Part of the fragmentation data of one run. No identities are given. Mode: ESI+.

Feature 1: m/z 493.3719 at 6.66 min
100.065  3
120.943  3
160.043  3
184.859  10
195.058  9
413.263  2
491.290  3
491.341  6
493.371  100

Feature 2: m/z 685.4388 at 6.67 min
193.054  1
341.196  3
493.378  3
519.254  5
520.274  2
607.397  2
682.412  1
682.458  1
683.417  2
683.464  2
685.439  100

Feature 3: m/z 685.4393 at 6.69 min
123.001  2
195.064  2
322.896  1
341.195  5
477.312  1
493.367  3
519.256  3
520.265  3
607.387  3
622.408  4
682.443  1
682.488  1
683.412  1
683.457  4
685.438  100

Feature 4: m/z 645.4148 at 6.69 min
184.859  4
195.056  5
642.432  6
642.485  7
643.419  6
643.510  10
645.415  100

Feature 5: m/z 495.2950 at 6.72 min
134.965  2
160.041  3
184.859  4
413.263  3
493.186  2
493.253  3
493.371  10
495.296  100

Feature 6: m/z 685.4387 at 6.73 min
195.060  2
409.318  2
519.258  7
599.425  4
600.434  9
601.434  3
607.410  2
622.411  6
623.417  2
682.471  2
683.377  3
683.447  3
683.507  2
685.438  100

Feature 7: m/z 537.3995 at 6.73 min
145.029  14
146.030  6
184.857  6
195.058  20
282.259  11
283.260  7
284.272  5
313.253  4
479.256  4
495.293  29
496.300  11
497.278  7
497.324  4
534.361  5
535.322  5
535.388  13
537.400  100

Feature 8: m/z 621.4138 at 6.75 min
137.019  1
184.859  1
251.066  1
274.910  1
291.919  1
311.155  1
393.962  2
413.968  2
415.967  1
455.978  3
475.989  2
477.988  4
494.006  1
537.399  1
540.002  11
540.066  1
541.005  1
558.015  3
618.421  1
619.444  2
621.413  100

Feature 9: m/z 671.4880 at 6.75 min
184.857  5
195.059  6
276.100  3
335.206  8
519.257  3
622.478  6
668.466  6
669.489  9
671.486  100

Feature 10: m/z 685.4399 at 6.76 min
519.261  4
520.253  1
600.428  4
622.397  2
682.422  2
683.439  3
685.438  100

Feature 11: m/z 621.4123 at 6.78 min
184.860  1
265.139  1
309.934  1
331.947  1
333.934  1
351.946  1
352.933  1
393.959  1
413.959  1
415.968  1
475.987  2
477.985  2
478.988  1
540.007  4
541.018  1
558.014  2
602.025  1
619.436  1
621.414  100

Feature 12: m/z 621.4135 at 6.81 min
110.017  1
204.942  1
293.147  1
331.945  1
346.772  1
351.950  1
393.960  1
415.967  1
455.978  2
475.993  1
477.984  1
540.003  5
540.999  1
558.019  2
618.426  1
618.480  1
619.440  1
621.413  100

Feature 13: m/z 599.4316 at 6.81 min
95.038  8
121.025  6
145.065  17
147.009  6
157.067  11
161.026  17
167.054  6
173.064  9
174.060  6
197.044  6
201.064  7
211.049  6
211.083  6
223.053  6
225.066  6
237.105  12
237.141  7
239.213  9
247.129  11
252.086  6
265.101  28
265.137  40
266.106  6
266.144  7
275.126  7
293.135  100
294.141  24
297.193  6
311.148  61
312.151  20
324.176  8
519.259  56
520.260  15
596.464  9
597.392  8
597.457  14

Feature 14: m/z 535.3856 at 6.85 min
165.042  3
181.051  2
184.859  2
237.083  3
282.262  2
375.201  2
479.136  2
497.274  2
533.274  2
533.393  4
535.385  100

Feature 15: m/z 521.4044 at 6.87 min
519.260  11
521.405  100

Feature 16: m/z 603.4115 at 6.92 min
110.016  2
519.257  16
520.260  4
521.404  100
522.408  31
523.409  7
524.409  2
543.387  28
544.391  10
545.391  3
601.462  2
601.518  3

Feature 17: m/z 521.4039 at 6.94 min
104.948  1
184.858  2
195.062  1
307.127  1
357.260  3
519.257  33
519.392  1
521.405  100

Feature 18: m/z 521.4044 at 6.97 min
104.947  2
184.860  4
357.263  4
519.257  63
519.324  2
521.404  100

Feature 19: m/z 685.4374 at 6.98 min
95.037  1
176.035  1
210.058  1
519.256  2
520.261  2
521.405  4
522.410  2
543.381  1
544.396  1
564.444  1
580.419  1
599.456  1
636.497  3
637.502  2
638.513  1
639.492  2
644.484  2
682.502  1
683.435  2
683.500  1
685.439  100

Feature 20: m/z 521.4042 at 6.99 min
104.946  3
134.968  2
160.979  2
181.050  1
184.861  7
518.226  2
519.181  3
519.256  68
521.404  100

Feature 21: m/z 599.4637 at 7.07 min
123.002  6
134.967  4
145.029  9
148.989  5
184.860  19
266.873  5
310.292  6
319.209  10
519.209  4
519.258  100
520.260  19
521.402  21
543.394  10
544.386  4
596.450  12
597.272  5
597.458  12
599.461  73

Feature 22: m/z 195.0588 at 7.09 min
83.011  4
108.996  5
110.028  26
123.002  13
138.028  100
139.031  6
195.059  30

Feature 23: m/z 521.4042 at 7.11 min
104.949  2
134.964  2
160.983  2
184.859  7
357.263  3
519.256  100
519.364  6
521.404  14

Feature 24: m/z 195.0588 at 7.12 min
83.012  8
108.997  4
110.028  22
123.002  15
138.028  100
139.031  5
195.059  30

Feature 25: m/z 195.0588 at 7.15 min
83.012  7
108.998  3
110.028  28
123.002  15
138.029  100
139.031  5
195.058  29

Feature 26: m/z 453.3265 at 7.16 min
104.949  2
107.922  1
144.043  1
148.980  1
160.984  1
184.859  3
186.967  2
188.015  11
189.020  2
451.307  4
453.326  100

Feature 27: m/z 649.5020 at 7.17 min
95.041  3
184.855  6
193.060  3
242.824  3
282.206  3
313.259  3
321.116  3
335.208  3
337.221  15
346.777  4
393.253  14
394.250  3
609.291  9
646.469  4
647.374  5
647.420  6
647.487  17
649.502  100

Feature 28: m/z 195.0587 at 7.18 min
83.011  7
108.995  4
110.029  24
123.002  15
138.028  100
139.032  5
195.059  26

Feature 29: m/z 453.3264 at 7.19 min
104.947  2
134.966  1
184.858  1
186.963  1
187.008  1
188.014  15
189.018  2
206.027  1
451.166  1
451.256  1
451.312  1
453.326  100

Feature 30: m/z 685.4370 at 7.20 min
184.859  1
258.996  1
266.871  1
519.257  4
520.256  1
599.476  1
644.475  1
682.471  1
683.437  1
685.437  100

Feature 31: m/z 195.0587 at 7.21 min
83.011  7
108.996  5
110.029  25
123.002  14
138.028  100
139.031  5
195.059  33

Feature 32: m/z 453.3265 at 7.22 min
104.949  1
184.855  1
186.963  1
187.006  1
188.014  17
189.019  2
451.219  1
451.310  1
453.326  100

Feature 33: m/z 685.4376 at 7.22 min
100.067  1
153.015  1
188.985  1
518.912  1
519.256  3
520.262  1
521.262  1
549.440  2
597.451  1
644.472  1
682.418  1
683.452  1
683.509  1
683.635  1
685.438  100

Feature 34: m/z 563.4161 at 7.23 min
134.964  2
156.956  1
160.982  1
184.858  6
186.968  2
195.058  1
281.272  3
282.262  15
283.265  2
299.292  3
300.295  2
310.295  13
318.908  2
399.052  1
560.515  12
561.344  2
561.389  2
561.515  5
563.416  100

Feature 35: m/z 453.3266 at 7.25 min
104.948  5
120.946  2
122.999  2
128.915  1
134.964  2
160.984  1
184.859  2
187.007  2
188.014  17
189.021  5
193.055  1
195.061  1
399.293  1
451.225  1
451.266  1
451.309  1
453.326  100

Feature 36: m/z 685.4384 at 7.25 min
100.066  1
156.954  1
184.857  1
519.256  3
520.262  2
549.433  4
550.437  1
597.441  1
601.482  1
644.478  1
682.416  1
683.396  1
683.442  1
683.495  1
685.438  100

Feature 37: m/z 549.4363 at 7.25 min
104.948  3
132.948  1
156.952  1
160.982  1
176.983  1
184.857  4
186.027  1
195.066  2
196.959  2
298.335  1
546.372  1
547.364  2
547.436  2
549.437  100

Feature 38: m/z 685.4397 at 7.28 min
156.953  1
160.984  1
184.857  1
341.196  1
429.324  1
519.257  2
520.252  1
549.438  9
550.440  3
597.453  1
682.473  1
683.334  1
683.541  1
685.439  100

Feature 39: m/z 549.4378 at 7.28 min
104.948  1
116.102  1
132.947  1
184.859  2
347.772  1
549.438  100

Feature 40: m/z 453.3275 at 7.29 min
104.949  4
123.001  2
148.986  2
184.858  3
186.966  2
188.015  14
189.019  4
193.050  2
209.048  2
223.069  2
237.084  2
268.979  2
311.129  2
393.184  2
393.239  2
451.229  2
451.263  2
453.327  100

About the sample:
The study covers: Paenibacillus peoriae KCTC 3763, Pseudomonas fluorescens
MS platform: impact HD
Preparation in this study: Extraction with 50% methanol-water; UPLC with Kinetex 1.7 um C18 column (50x2.1 mm); Bruker Maxis Impact Q-TOF, ESI positive mode, MS/MS.
Run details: material: ground coffee culture extract; time: day 1; extract: 50% methanol in water
Project: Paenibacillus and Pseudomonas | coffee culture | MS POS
